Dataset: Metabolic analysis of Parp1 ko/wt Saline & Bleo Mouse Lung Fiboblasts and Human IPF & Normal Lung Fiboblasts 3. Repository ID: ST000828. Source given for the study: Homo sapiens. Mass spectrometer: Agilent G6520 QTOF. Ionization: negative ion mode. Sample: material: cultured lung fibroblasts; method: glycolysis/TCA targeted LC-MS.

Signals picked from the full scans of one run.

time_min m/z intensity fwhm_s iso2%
2.54 955.972 3.9e5 20 32
2.54 996.010 1.6e5 35 4
2.54 940.000 1.7e4 15 -
2.54 982.994 1.4e4 35 -
2.54 855.976 1.2e4 17 34
2.54 896.015 6.2e3 31 -
2.54 755.983 2.8e3 17 37
2.54 338.245 1.9e3 7 -
2.54 305.246 1.2e3 17 -
2.54 978.976 1.1e3 39 -
2.54 271.157 1.1e3 9 -
2.54 303.232 1.1e3 8 -
2.55 211.133 5.8e3 8 -
2.55 369.242 1.8e3 7 -
2.57 409.310 5.7e4 7 5
2.57 233.154 3.2e3 7 -
2.57 235.180 2.6e3 7 -
2.59 134.893 2.9e3 18 -
2.59 121.033 1.4e3 14 -
2.59 1007.998 1.1e3 79 -
2.62 176.991 1.2e3 17 -
2.70 136.891 1.1e3 13 -
2.80 258.920 2.0e3 81 -
2.83 241.217 1.3e3 25 -
2.87 305.018 1.1e3 31 -
2.88 281.245 1.4e3 10 -
2.93 171.138 2.0e3 89 -
2.95 330.919 1.2e3 35 -
3.02 248.043 1.1e3 25 -
3.03 210.931 1.1e3 28 -
3.12 263.053 1.4e3 39 -
3.12 248.041 1.2e3 10 -
3.13 121.032 1.2e3 47 -
3.15 183.004 1.1e3 58 -
3.17 176.987 1.2e3 63 -
3.22 693.975 1.1e3 19 -
3.25 281.249 1.2e3 10 -
3.30 421.225 4.3e4 12 9
3.30 305.019 1.2e3 9 -
3.33 193.052 1.5e3 41 -
3.35 248.042 1.2e3 17 -
3.41 293.178 1.4e3 15 -
3.43 174.990 1.1e3 21 -
3.46 256.235 2.5e3 67 -
3.48 249.033 4.2e3 121 -
3.50 227.200 1.4e3 108 -
3.51 172.957 2.6e3 130 -
3.55 250.145 1.6e3 13 -
3.56 653.297 1.1e3 12 -
3.58 265.147 2.5e3 13 -
3.63 305.019 1.2e3 24 -
3.65 281.247 1.6e3 52 -
3.65 325.183 1.4e3 12 -
3.66 176.044 1.6e3 88 -
3.68 248.042 1.5e3 132 -
3.73 311.167 1.5e3 18 -
3.80 339.324 1.3e3 14 -
3.80 215.032 1.3e3 38 -
3.85 435.083 1.2e3 110 -
3.90 253.216 1.1e3 49 -
3.93 245.042 7.5e3 60 -
3.93 311.294 2.9e3 16 -
3.93 171.137 1.4e3 7 -
3.93 134.046 1.4e3 12 -
3.94 248.972 1.5e4 101 -
3.99 154.946 1.5e3 53 -
4.03 193.053 1.7e3 58 -
4.04 209.066 2.1e3 43 -
4.13 365.266 1.3e3 20 -
4.14 379.251 6.1e3 16 -
4.14 277.142 1.5e3 7 -
4.14 330.917 1.3e3 111 -
4.16 283.264 3.6e5 16 2
4.16 319.240 1.2e3 13 58
4.16 263.050 1.1e3 13 -
4.19 380.254 1.6e3 16 -
4.21 258.921 2.0e3 88 -
4.21 176.988 1.1e3 85 -
4.24 171.138 1.5e3 29 -
4.26 269.247 3.1e3 19 -
4.26 281.248 2.5e3 34 -
4.28 285.100 2.5e3 199 -
4.28 209.069 1.5e3 19 -
4.31 134.893 1.5e3 45 -
4.33 121.032 1.3e3 108 -
4.38 263.053 1.2e3 48 -
4.43 255.232 6.9e4 20 3
4.44 351.220 1.4e3 18 -
4.52 121.034 1.2e3 13 -
4.56 241.216 2.3e3 31 -
4.56 241.072 1.9e3 19 -
4.56 297.243 1.7e3 22 -
4.57 253.214 1.2e3 16 -
4.59 210.931 1.2e3 56 -
4.61 208.071 1.3e3 257 -
4.61 305.018 1.1e3 15 -
4.69 245.044 1.9e3 12 -
4.69 176.046 1.6e3 12 -
4.76 253.216 1.2e3 32 -
4.77 227.201 3.3e3 29 -
4.92 263.053 1.4e3 23 -
5.19 199.170 1.1e3 29 -
5.27 256.238 2.2e3 10 -
5.27 171.137 2.1e3 101 -
5.27 908.051 1.7e3 258 -
5.27 1062.017 1.4e3 72 -
5.29 193.053 2.0e3 99 -
5.39 134.894 1.7e3 332 -
5.42 116.972 1.3e3 46 -
5.42 1031.014 1.2e3 182 -
5.44 1040.037 5.3e4 20 -
5.44 806.987 1.7e4 26 -
5.44 880.020 1.3e4 50 5
5.44 1042.040 3.0e3 22 -
5.44 856.979 2.4e3 20 -
5.44 785.977 1.7e3 9 -
5.44 935.961 1.4e3 8 -
5.47 693.970 1.2e3 136 -
5.49 261.057 5.5e3 191 -
5.49 305.019 1.6e3 23 -
5.50 807.989 2.5e3 83 -
5.50 258.919 1.5e3 5 -
5.50 151.051 1.2e3 5 -
5.59 258.921 1.7e3 20 -
5.60 121.033 1.3e3 63 -
5.60 435.082 1.1e3 60 -
5.62 154.946 1.5e3 70 -
5.62 263.053 1.3e3 10 -
5.73 249.034 4.8e3 113 -
5.77 157.121 2.0e3 14 -
5.82 263.052 1.2e3 12 -
5.98 263.050 1.3e3 6 -
6.10 263.055 1.3e3 10 -
6.13 253.214 1.1e3 30 -
6.17 258.921 1.8e3 15 -
6.28 284.263 1.3e3 10 -
6.28 121.030 1.1e3 7 -
6.30 263.051 1.4e3 35 -
6.46 435.082 1.2e3 63 -
6.51 274.052 1.1e3 16 -
6.55 807.993 1.2e3 14 -
6.60 157.123 3.4e3 74 -
6.78 263.056 1.1e3 5 -
6.86 116.971 1.3e3 162 -
6.88 263.052 1.3e3 11 -
6.88 330.918 1.2e3 67 -
6.91 241.216 1.3e3 35 -
7.06 258.920 2.3e3 110 -
7.06 227.200 1.3e3 8 -
7.09 253.217 1.3e3 78 -
7.16 171.137 1.8e3 249 -
7.18 241.216 1.3e3 35 -
7.19 121.032 1.4e3 86 -
7.21 208.070 1.2e3 69 -
7.28 330.917 1.3e3 49 -
7.28 210.931 1.1e3 112 -
7.31 263.053 1.4e3 58 -
7.43 176.044 1.8e3 145 -
7.44 285.100 2.9e3 109 -
7.46 469.362 2.2e3 23 -
7.47 235.180 1.1e3 79 -
7.52 959.976 2.2e3 148 -
7.52 856.980 1.5e3 85 -
7.52 1007.992 1.2e3 18 -
7.57 176.988 1.1e3 24 -
7.59 143.107 1.8e3 81 -
7.69 175.042 1.1e4 518 -
7.69 207.069 8.6e3 497 -
7.69 455.346 1.1e3 14 -
7.71 121.034 1.1e3 10 -
7.72 281.247 1.6e3 11 -
7.76 193.053 1.9e3 200 -
7.79 284.267 1.5e3 160 -
7.87 285.100 2.3e3 154 -
7.87 270.208 1.3e3 16 -
7.91 129.091 1.1e3 29 -
7.92 441.330 1.6e3 13 -
7.92 154.946 1.6e3 90 -
7.96 154.947 1.3e3 9 -
7.96 330.919 1.2e3 35 -
8.01 248.044 1.3e3 14 -
8.02 755.984 1.3e3 132 -
8.02 253.214 1.2e3 20 -
8.02 897.019 1.1e3 44 -
8.10 227.200 1.6e3 21 -
8.12 258.919 1.7e3 16 -
8.14 281.245 1.1e3 12 -
8.22 115.075 2.0e3 24 -
8.29 248.042 1.5e3 64 -
8.30 241.216 1.5e3 61 -
8.34 208.070 1.2e3 17 -
8.40 258.922 1.5e3 19 -
8.44 121.030 1.1e3 8 -
8.47 256.236 2.6e3 278 -
8.49 258.919 1.4e3 7 -
8.50 242.176 2.3e4 16 2
8.50 278.152 3.6e3 16 34
8.55 330.915 1.2e3 7 -
8.57 241.216 1.4e3 18 -
8.64 693.969 1.1e3 68 -
